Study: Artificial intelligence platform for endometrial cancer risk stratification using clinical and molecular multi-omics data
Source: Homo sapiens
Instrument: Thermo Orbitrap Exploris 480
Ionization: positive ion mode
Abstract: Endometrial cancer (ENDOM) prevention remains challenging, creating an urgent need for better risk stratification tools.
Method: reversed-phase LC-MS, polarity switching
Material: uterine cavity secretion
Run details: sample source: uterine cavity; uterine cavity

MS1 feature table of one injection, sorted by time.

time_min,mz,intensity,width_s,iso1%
10.82,508.003,2.7e6,7,-
10.82,583.441,2.7e6,4,-
10.82,781.527,2.6e6,7,-
10.82,952.679,2.5e6,6,-
10.82,936.683,2.4e6,3,50
10.82,765.533,2.3e6,4,49
10.82,499.373,2.3e6,3,-
10.82,432.816,2.2e6,3,-
10.82,380.337,2.0e6,4,-
10.82,391.342,1.9e6,5,-
10.82,627.468,1.8e6,6,31
10.82,454.830,1.7e6,2,-
10.82,71.611,1.5e6,5,-
10.82,551.395,1.5e6,7,52
10.82,980.709,1.5e6,4,-
10.82,869.582,1.4e6,5,-
10.82,413.324,1.4e6,5,-
10.82,76.503,1.3e6,5,-
10.82,521.385,1.3e6,4,65
10.82,455.347,1.2e6,4,61
10.82,671.494,1.2e6,5,-
10.82,565.411,1.2e6,3,-
10.82,450.019,1.2e6,9,-
10.82,773.573,1.1e6,2,-
10.82,518.322,9.9e5,5,-
10.82,729.547,9.6e5,3,-
10.82,897.612,9.5e5,3,-
10.82,685.520,8.8e5,3,-
10.82,553.443,8.7e5,4,-
10.82,1024.735,8.4e5,3,-
10.82,142.939,8.3e5,7,-
10.82,433.333,8.1e5,4,-
10.82,587.424,7.6e5,4,-
10.82,652.411,5.3e5,5,-
10.83,908.652,3.8e6,7,57
10.83,84.081,3.3e6,15,-
10.83,441.330,3.1e6,7,55
10.83,507.369,2.7e6,7,46
10.83,529.382,1.6e6,6,-
10.83,410.803,1.5e6,3,-
10.83,996.703,1.1e6,6,-
10.83,573.409,8.6e5,5,53
10.83,138.089,7.9e5,15,-
10.83,573.949,7.1e5,6,-
10.83,595.422,6.8e5,3,87
10.83,271.973,6.3e5,6,-
10.83,126.089,5.5e5,7,-
10.85,228.984,1.1e6,7,-
10.85,620.972,5.9e5,7,-
10.85,487.834,5.9e5,5,-
10.86,140.105,7.0e6,10,9
10.86,154.120,4.3e6,11,-
10.86,428.037,1.8e6,11,-
10.86,254.983,1.1e6,8,-
10.86,319.284,9.0e5,8,-
10.86,666.427,7.2e5,7,-
10.86,472.001,6.4e5,9,-
10.89,621.397,2.3e6,7,38
10.89,665.423,2.2e6,7,-
10.89,577.371,1.7e6,8,32
10.89,753.475,1.7e6,7,37
10.89,419.317,1.5e6,6,-
10.89,533.345,1.3e6,9,-
10.89,822.605,1.3e6,6,-
10.89,797.503,1.2e6,6,42
10.89,341.266,1.1e6,13,-
10.89,489.319,8.2e5,9,-
10.89,710.453,7.5e5,6,-
10.89,885.554,5.7e5,5,-
10.90,156.948,6.6e5,7,-
10.91,128.954,7.9e5,7,-
10.91,349.183,5.3e5,18,-
10.92,268.999,4.0e6,21,7
10.92,186.995,3.6e6,19,5
10.92,164.930,9.0e5,8,-
10.95,288.992,5.7e5,8,-
10.96,104.992,7.7e6,11,-
10.96,75.055,7.2e6,34,-
10.96,102.092,2.9e6,18,-
10.97,184.082,3.9e6,10,12
10.97,247.004,3.0e6,11,17
10.97,165.051,2.5e6,10,9
10.97,160.046,1.3e6,21,-
10.97,329.007,1.2e6,9,18
10.97,261.131,1.1e6,25,-
10.97,203.113,1.0e6,8,-
10.97,305.157,7.3e5,23,-
10.97,222.967,5.3e5,10,-
10.98,82.537,2.8e6,4,-
10.98,304.970,1.1e6,15,-
10.98,364.978,6.2e5,14,-
10.98,319.055,5.7e5,10,-
10.98,508.991,5.0e5,14,-
10.99,181.029,3.6e6,13,6
10.99,200.060,3.0e6,11,10
10.99,124.024,2.4e6,19,-
10.99,322.990,1.8e6,15,16
10.99,176.023,1.1e6,25,-
10.99,380.956,1.0e6,16,-
10.99,330.969,6.6e5,13,-
10.99,222.005,5.1e5,7,-
11.00,180.979,9.5e6,17,4
11.00,344.985,7.1e6,17,9
11.00,158.049,2.9e6,11,-
11.00,297.991,1.7e6,10,-
11.00,112.979,1.2e6,10,-
11.00,426.988,9.8e5,15,-
11.00,282.014,9.0e5,11,-
11.00,143.995,8.1e5,18,-
11.00,248.066,8.0e5,11,-
11.00,234.052,7.5e5,5,-
11.00,298.953,7.4e5,10,-
11.00,249.063,7.1e5,8,-
11.00,341.001,7.1e5,12,-
11.00,317.022,6.9e5,9,-
11.00,356.978,6.3e5,11,-
11.00,360.958,6.2e5,13,-
11.00,301.045,5.7e5,15,-
11.00,300.024,5.4e5,17,-
11.00,219.091,5.3e5,12,-
11.00,496.957,5.1e5,13,-
11.00,414.954,5.1e5,11,-
11.01,104.992,7.6e6,17,3
11.01,338.968,5.6e6,16,10
11.01,274.976,3.9e6,35,7
11.01,90.526,3.2e6,5,-
11.01,420.971,3.0e6,13,13
11.01,256.965,2.9e6,28,-
11.01,198.989,2.9e6,17,-
11.01,199.999,1.4e6,9,-
11.01,154.977,1.1e6,7,-
11.01,191.010,8.5e5,8,-
11.01,192.008,7.8e5,10,-
11.01,316.962,7.6e5,7,-
11.01,315.964,7.5e5,6,-
11.01,363.955,7.0e5,9,-
11.01,233.055,6.7e5,7,-
11.01,141.983,6.7e5,9,-
11.01,292.948,6.7e5,16,-
11.01,462.959,6.1e5,14,-
11.01,282.949,5.4e5,9,-
11.01,173.033,5.2e5,5,-
11.02,158.973,6.3e6,10,5
11.02,176.983,4.7e6,9,-
11.02,99.512,2.1e6,23,-
11.02,190.012,1.9e6,10,-
11.02,292.986,1.1e6,27,-
11.02,362.957,9.3e5,10,-
11.02,404.993,8.9e5,14,26
11.02,357.938,7.9e5,7,-
11.03,175.985,4.6e6,21,-
11.03,157.975,4.4e6,18,4
11.03,281.952,1.7e6,7,-
11.03,280.955,1.4e6,11,-
11.03,139.988,1.4e6,9,-
11.03,155.995,6.8e5,10,-
11.05,199.001,2.3e6,13,9
11.05,177.981,2.0e6,19,-
11.05,502.974,1.1e6,11,-
11.05,356.940,9.6e5,11,-
11.05,100.510,8.8e5,14,-
11.05,99.531,8.3e5,22,-
11.05,235.944,5.9e5,13,-
11.05,172.985,5.7e5,24,-
11.06,90.526,3.1e6,20,-
11.06,100.011,1.2e6,10,-
11.07,97.992,1.9e6,30,-
11.10,195.989,1.5e6,42,-
11.11,82.537,2.2e6,8,-
11.12,81.521,9.0e5,29,-
11.16,79.018,5.6e6,13,-
11.16,277.993,1.1e6,39,-
11.16,155.013,9.9e5,27,-
11.20,88.023,1.5e6,19,-
11.21,353.979,6.0e5,36,-
11.22,70.013,4.0e6,16,-
11.22,71.029,1.6e6,18,-
11.26,79.018,6.8e6,5,-
11.30,71.029,1.7e6,5,-
11.31,79.018,7.2e6,11,-
11.31,70.013,4.3e6,3,-
11.35,124.024,1.9e6,15,-
11.40,88.023,1.6e6,11,-
11.41,104.992,3.0e6,4,-
11.43,71.029,1.5e6,4,-
11.47,79.018,6.7e6,3,-
11.49,104.992,2.9e6,13,3
11.50,79.018,6.6e6,8,-
11.58,124.024,1.7e6,5,-
11.67,88.023,1.3e6,12,-
11.67,468.390,7.6e5,3,-
11.76,118.123,2.8e6,5,-
11.86,118.123,2.4e6,7,-
11.88,88.023,1.2e6,7,-
11.96,104.992,3.1e6,5,-
